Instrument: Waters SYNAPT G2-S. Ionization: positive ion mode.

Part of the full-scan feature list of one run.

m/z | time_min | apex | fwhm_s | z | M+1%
608.3066 | 0.45 | 1.5e3 | 26 | - | -
313.1792 | 0.45 | 1.4e3 | 7 | - | -
443.1735 | 0.45 | 1.3e3 | 23 | - | -
367.1507 | 0.45 | 1.2e3 | 5 | - | -
399.1473 | 0.45 | 1.2e3 | 22 | - | -
204.8838 | 0.45 | 1.2e3 | 9 | - | -
95.0854 | 0.45 | 1.2e3 | 25 | - | -
569.3624 | 0.47 | 4.5e4 | 12 | 1 | 34
401.1425 | 0.47 | 1.5e4 | 24 | 1 | 29
605.3064 | 0.47 | 7.2e3 | 27 | 1 | 39
822.4790 | 0.47 | 6.5e3 | 12 | 1 | 63
585.3568 | 0.47 | 4.4e3 | 11 | 1 | 34
617.3375 | 0.47 | 2.6e3 | 23 | - | -
442.1696 | 0.47 | 2.3e3 | 19 | - | -
384.2394 | 0.47 | 2.1e3 | 23 | - | -
345.2075 | 0.47 | 2.1e3 | 11 | - | -
363.1724 | 0.47 | 2.0e3 | 6 | - | -
154.9746 | 0.47 | 1.7e3 | 12 | - | -
615.3353 | 0.48 | 1.0e4 | 24 | - | -
364.2276 | 0.48 | 2.1e3 | 20 | - | -
397.2265 | 0.48 | 1.9e3 | 20 | - | -
561.4714 | 0.48 | 1.6e3 | 30 | - | -
543.8759 | 0.48 | 1.3e3 | 10 | - | -
387.1845 | 0.48 | 1.1e3 | 19 | - | -
542.3715 | 0.52 | 6.4e3 | 21 | 2 | 72
551.3261 | 0.52 | 5.2e3 | 22 | 1 | 38
495.2624 | 0.52 | 3.1e3 | 20 | - | -
538.1560 | 0.52 | 1.6e3 | 16 | - | -
663.4506 | 0.54 | 6.8e4 | 20 | 1 | 47
701.4061 | 0.54 | 1.7e4 | 22 | 1 | 49
371.7156 | 0.54 | 5.9e3 | 18 | 2 | 59
557.3716 | 0.54 | 2.5e3 | 8 | - | -
401.1679 | 0.54 | 2.1e3 | 4 | - | -
538.0375 | 0.54 | 1.5e3 | 16 | - | -
538.0898 | 0.54 | 1.4e3 | 15 | - | -
721.5044 | 0.54 | 1.2e3 | 21 | - | -
152.9789 | 0.54 | 1.2e3 | 20 | - | -
402.3555 | 0.54 | 1.1e3 | 14 | - | -
537.5753 | 0.54 | 1.1e3 | 23 | - | -
565.3479 | 0.54 | 1.0e3 | 18 | - | -
